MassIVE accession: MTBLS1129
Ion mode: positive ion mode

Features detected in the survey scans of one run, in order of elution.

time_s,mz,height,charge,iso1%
352,511.156,1.5e4,1,23
352,527.130,9.7e3,1,25
352,256.299,4.6e3,-,-
353,478.293,1.8e4,1,23
353,437.190,3.3e3,-,-
353,302.305,5.4e3,1,19
354,61.008,6.4e3,-,-
354,279.647,2.4e4,2,28
354,415.352,1.8e4,1,25
355,542.321,1.2e4,1,25
355,321.622,4.2e3,-,-
355,343.331,4.1e3,-,-
355,544.337,2.0e4,1,28
356,291.646,5.7e3,-,-
356,257.975,4.1e3,-,-
356,217.104,3.3e3,-,-
357,225.911,3.8e3,-,-
357,229.139,3.4e3,-,-
357,229.142,3.2e3,-,-
357,442.351,5.6e3,1,32
358,260.638,6.2e3,-,-
358,635.250,4.3e3,1,30
358,579.291,5.3e3,1,31
358,503.185,4.3e3,1,26
358,548.272,3.1e3,1,26
359,761.588,5.0e3,-,-
359,619.282,3.1e3,-,-
359,603.292,2.3e4,-,-
359,303.648,1.7e4,2,29
359,659.249,1.2e4,1,28
359,643.279,1.0e4,1,29
359,313.234,3.2e3,-,-
359,361.272,7.1e3,-,-
359,525.471,4.3e3,1,42
359,652.286,3.3e3,-,-
360,500.272,2.5e4,1,21
360,473.198,2.3e4,1,20
360,516.240,2.1e4,1,21
360,258.623,2.0e4,2,26
360,337.272,1.4e4,-,-
360,460.280,1.1e4,1,24
360,478.514,8.6e3,-,-
360,479.186,7.6e3,-,-
360,524.273,6.6e3,-,-
360,540.239,4.4e3,1,26
360,250.634,3.4e3,-,-
360,398.325,2.7e4,1,23
360,590.319,1.3e4,1,29
360,455.186,7.1e3,1,22
360,497.197,5.2e3,1,24
360,270.622,4.3e3,-,-
360,518.287,6.7e3,2,68
360,782.565,3.0e3,1,41
361,188.919,1.2e4,-,-
361,101.950,9.9e3,-,-
361,151.035,9.0e3,-,-
361,331.110,6.8e3,-,-
361,319.196,5.8e3,-,-
361,330.125,9.0e3,-,-
361,325.321,5.7e3,1,25
361,591.481,4.8e3,1,32
361,258.130,3.9e3,-,-
361,582.295,3.7e3,-,-
361,520.752,2.7e4,-,-
361,321.624,2.5e4,2,34
361,621.283,1.8e4,-,-
361,539.313,1.6e4,2,62
361,457.400,1.6e4,1,27
361,558.293,1.5e4,1,22
361,483.246,1.3e4,-,-
361,459.354,1.0e4,-,-
361,627.296,1.0e4,-,-
361,628.293,9.6e3,1,27
361,569.499,9.0e3,1,35
361,272.159,8.9e3,2,50
361,313.634,8.8e3,2,47
361,588.312,7.7e3,-,-
361,520.873,7.2e3,-,-
361,279.818,7.2e3,-,-
361,551.311,6.6e3,2,49
361,542.558,6.2e3,-,-
361,333.622,3.9e3,-,-
361,281.645,3.6e3,2,38
361,626.272,3.5e3,-,-
361,283.657,3.1e3,-,-
361,645.282,3.0e3,1,27
362,177.955,3.4e3,-,-
362,308.625,3.0e3,-,-
362,327.076,4.2e3,1,25
363,436.283,5.0e3,-,-
364,530.286,5.6e3,1,30
364,289.153,3.2e3,-,-
364,472.341,3.2e3,-,-
365,273.955,3.7e3,-,-
365,217.104,3.7e3,-,-
365,218.151,3.5e3,-,-
366,272.933,8.5e3,-,-
366,216.950,3.4e3,-,-
366,330.336,1.3e4,1,22
366,466.293,7.1e3,-,-
367,165.991,3.8e3,-,-
367,229.139,3.5e3,-,-
367,272.936,8.6e3,-,-
367,386.326,4.0e3,-,-
367,235.169,9.7e3,-,-
368,125.083,3.4e3,-,-
368,508.340,2.0e4,1,26
368,528.308,7.3e3,1,29
368,365.133,3.2e3,1,26
368,273.646,4.3e3,2,27
369,370.354,6.9e3,-,-
369,454.291,2.7e4,1,21
369,313.273,1.9e4,1,21
369,246.623,5.2e3,-,-
369,149.081,3.5e3,-,-
369,492.238,3.9e3,-,-
370,279.233,1.4e4,-,-
370,570.353,1.2e4,1,31
370,546.355,5.8e3,1,26
370,476.271,4.4e3,1,32
370,571.354,3.3e3,-,-
370,369.350,2.5e4,-,-
370,462.298,1.2e4,1,22
370,286.310,7.0e3,1,19
370,268.301,3.6e3,-,-
370,184.073,1.3e4,-,-
370,597.281,9.3e3,1,28
370,534.294,5.5e3,1,21
370,301.634,5.0e3,2,44
370,515.312,4.7e3,2,54
370,564.312,4.5e3,1,35
371,309.623,1.4e4,2,32
371,336.220,4.7e3,-,-
371,301.075,4.3e3,-,-
372,259.631,5.1e3,-,-
373,185.114,4.9e3,-,-
373,502.289,4.5e3,1,25
373,125.086,3.5e3,-,-
373,273.955,3.4e3,-,-
373,475.217,3.3e3,1,23
374,184.003,1.0e4,-,-
374,504.308,1.6e4,1,23
375,239.966,1.0e4,-,-
375,303.231,6.8e3,1,20
375,332.330,4.9e3,1,27
375,840.564,4.6e3,1,51
375,796.540,2.0e4,1,37
375,81.521,2.1e4,-,-
376,292.655,1.3e4,2,28
376,757.470,1.2e4,-,-
376,297.261,3.9e3,-,-
376,363.288,3.5e3,-,-
376,530.322,1.8e4,1,24
376,538.244,1.0e4,1,33
376,605.307,5.0e3,-,-
376,560.224,3.9e3,-,-
376,611.247,3.2e3,-,-
376,645.302,3.1e3,-,-
377,336.310,1.3e4,1,21
377,568.337,1.1e4,1,27
377,255.628,9.6e3,2,25
377,151.096,8.1e3,-,-
377,329.208,8.0e3,1,17
377,389.302,5.2e3,-,-
377,510.215,3.8e3,-,-
377,691.462,3.7e3,-,-
377,352.305,3.2e3,-,-
377,449.198,2.2e4,1,17
377,255.631,9.8e3,-,-
377,490.223,7.2e3,-,-
377,473.266,6.4e3,2,44
377,389.306,5.6e3,-,-
377,433.233,4.6e3,1,26
377,375.206,4.5e3,-,-
377,380.335,4.5e3,-,-
377,729.418,3.7e3,-,-
377,945.522,3.2e3,1,41
377,713.442,2.6e4,1,32
377,282.277,5.0e3,-,-
377,288.600,3.4e3,-,-
378,513.263,1.0e4,2,49
378,390.336,5.8e3,1,22
378,472.213,4.0e3,-,-
378,540.312,3.1e3,-,-
378,987.567,1.3e4,1,42
378,647.435,8.7e3,1,38
378,486.298,7.9e3,2,65
378,664.724,4.7e3,-,-
378,505.274,4.2e3,2,54
378,521.331,3.9e3,-,-
378,502.347,2.1e4,1,35
378,177.957,1.0e4,-,-
378,482.735,5.9e3,2,42
378,685.391,5.2e3,1,37
378,259.147,4.2e3,-,-
378,752.944,3.5e3,1,51
378,648.269,3.3e3,1,51
379,564.314,2.4e4,1,32
379,498.091,1.3e4,-,-
379,259.658,9.4e3,-,-
379,258.643,7.3e3,-,-
379,374.189,7.2e3,2,37
379,502.008,6.5e3,-,-
379,618.247,6.4e3,-,-
379,277.669,6.1e3,-,-
379,482.741,5.6e3,2,44
379,788.982,5.1e3,2,92
379,517.311,4.9e3,2,43
379,648.456,3.1e3,-,-
379,518.732,2.7e4,-,-
379,496.973,1.9e4,-,-
379,765.979,1.9e4,2,96
379,450.357,1.7e4,1,26
379,524.302,1.7e4,1,43
379,599.439,1.6e4,1,29
379,356.528,1.5e4,3,59
379,289.177,1.4e4,2,43
379,267.943,1.2e4,-,-
379,797.475,1.0e4,2,85
379,269.647,9.8e3,-,-
379,318.617,9.8e3,-,-
379,586.305,8.8e3,1,34
379,805.466,8.8e3,2,78
379,565.785,8.7e3,1,17
379,475.215,8.5e3,-,-
379,754.988,8.1e3,2,88
379,595.264,6.9e3,1,31
379,515.545,6.6e3,-,-
379,297.150,6.1e3,-,-
379,997.672,5.8e3,1,52
379,566.300,5.2e3,-,-
379,342.335,5.1e3,-,-
379,351.201,5.1e3,3,63
379,524.803,4.8e3,-,-
379,326.111,3.9e3,2,43
379,564.772,3.3e3,-,-
379,327.120,3.3e3,2,67
379,485.780,3.1e3,-,-
379,184.073,2.0e4,-,-
379,524.297,1.6e4,1,44
379,557.797,1.2e4,2,49
379,602.273,9.6e3,-,-
379,603.410,9.3e3,-,-
379,620.690,8.7e3,-,-
379,534.790,7.5e3,1,32
379,595.258,7.4e3,1,29
379,557.290,6.6e3,-,-
379,641.365,6.5e3,1,32
379,522.793,5.4e3,-,-
379,664.244,5.4e3,-,-
379,543.274,5.0e3,2,53
379,296.620,3.5e3,-,-
379,304.612,3.4e3,-,-
379,311.619,3.3e3,-,-
379,270.144,3.1e3,-,-
380,301.634,1.8e4,2,40
380,318.118,8.4e3,-,-
380,277.665,6.3e3,2,40
380,240.099,4.5e3,-,-
380,570.265,4.4e3,-,-
380,304.608,3.5e3,-,-
380,319.607,3.2e3,-,-
380,603.297,2.7e4,1,21
380,277.154,1.6e4,-,-
380,366.337,1.2e4,1,24
380,665.257,6.1e3,-,-
380,619.264,5.4e3,-,-
380,528.319,1.5e4,2,44
381,576.655,1.5e4,-,-
381,559.382,1.4e4,-,-
381,604.435,4.5e3,1,30
381,272.666,3.8e3,-,-
381,570.351,3.7e3,-,-
381,299.167,3.6e3,-,-
381,532.618,1.4e4,-,-
381,553.312,8.9e3,1,24
381,606.306,8.5e3,1,28
382,365.136,1.5e4,1,24
382,399.250,1.2e4,-,-
382,337.270,5.0e3,-,-
382,547.235,3.4e3,-,-
382,515.359,1.8e4,-,-
382,509.286,8.4e3,1,31
382,488.583,7.6e3,-,-
382,337.274,4.8e3,-,-
382,402.355,1.5e4,1,20
382,516.383,9.4e3,1,26
383,472.359,1.5e4,1,27
383,383.278,2.6e4,-,-
383,465.260,6.9e3,1,25
383,435.308,6.1e3,2,56
383,356.279,5.9e3,1,25
383,405.466,5.8e3,-,-
383,437.198,4.2e3,-,-
383,377.208,3.7e3,1,27
383,429.341,3.2e3,-,-
383,400.548,1.3e4,-,-
383,428.332,1.3e4,-,-
383,271.154,9.0e3,1,19
383,315.180,5.1e3,-,-
384,317.209,1.8e4,1,19
384,217.104,3.7e3,-,-
384,256.954,3.2e3,-,-
384,184.003,8.6e3,-,-
384,430.276,5.5e3,1,24
384,282.903,3.9e3,-,-
384,167.549,3.2e3,-,-
384,229.139,3.2e3,-,-
384,257.979,3.0e3,-,-
384,408.292,1.2e4,1,23
384,371.266,6.9e3,1,22
384,430.272,5.1e3,1,26
384,327.251,4.3e3,1,20
385,125.086,3.4e3,-,-
386,422.324,4.8e3,1,29
386,301.076,3.4e3,-,-
386,437.191,3.1e3,-,-
386,648.216,4.4e3,1,47
386,258.130,3.8e3,-,-
386,586.243,6.9e3,-,-
386,581.251,6.6e3,1,27
386,564.261,5.9e3,1,54
386,587.161,4.8e3,1,29
386,287.609,4.4e3,-,-
386,648.209,3.9e3,1,52
386,316.230,3.4e3,-,-
386,603.229,3.2e3,-,-
386,498.229,1.6e4,-,-
386,782.565,1.4e4,1,38
386,251.642,1.4e4,2,38
386,301.608,1.0e4,2,30
386,536.228,1.0e4,1,35
386,725.555,8.9e3,1,40
386,278.604,8.0e3,-,-
386,268.636,7.3e3,2,26
386,780.551,4.5e3,-,-
386,504.211,3.7e3,-,-
386,548.280,3.6e3,-,-
386,310.611,3.0e3,-,-
386,293.619,3.0e3,2,46
387,260.133,2.6e4,-,-
387,480.817,1.4e4,1,25
387,459.246,1.4e4,-,-
387,457.204,1.0e4,1,22
387,808.582,5.2e3,1,40
387,959.605,4.6e3,1,48
387,510.270,4.0e3,2,66
387,997.555,1.4e4,1,46
387,308.294,1.2e4,1,22
387,279.096,1.0e4,-,-
387,539.277,7.7e3,2,64
387,470.385,4.5e3,-,-
387,516.234,3.1e3,-,-
387,419.252,3.1e3,-,-
387,284.330,8.3e3,-,-
387,512.316,6.2e3,2,75
387,475.415,4.4e3,-,-
387,531.292,4.0e3,2,56
388,528.363,1.7e4,1,22
388,644.263,6.2e3,-,-
388,479.286,4.6e3,-,-
388,645.279,4.4e3,-,-
388,757.921,3.8e3,2,84
388,629.315,2.4e4,1,26
388,272.666,2.1e4,2,44
388,955.542,1.2e4,1,46
388,497.248,9.6e3,2,43
388,544.757,8.8e3,-,-
388,524.007,1.4e4,-,-
388,184.073,6.9e3,-,-
388,177.957,5.7e3,-,-
388,239.636,5.6e3,-,-
388,518.773,5.4e3,-,-
388,547.344,4.0e3,-,-
388,628.289,3.9e3,-,-
388,787.598,3.5e3,-,-
389,322.631,2.0e4,2,32
389,623.297,1.5e4,1,24
389,289.658,1.3e4,2,33
389,438.790,1.0e4,-,-
389,314.643,8.1e3,2,41
389,420.287,7.7e3,-,-
389,491.310,7.4e3,2,64
389,913.530,5.9e3,1,42
389,510.287,4.9e3,2,71
389,552.318,4.7e3,2,58
389,273.667,4.5e3,-,-
389,105.109,4.4e3,-,-
389,612.320,4.4e3,-,-
389,533.841,3.7e3,-,-
389,266.284,2.2e4,1,19
389,457.271,1.5e4,2,51
389,474.228,9.1e3,-,-
389,590.330,8.3e3,1,32
389,494.220,5.8e3,-,-
389,247.630,5.0e3,-,-
389,364.261,4.8e3,-,-
389,331.621,4.5e3,2,32
389,508.284,3.9e3,-,-
389,451.211,3.8e3,-,-
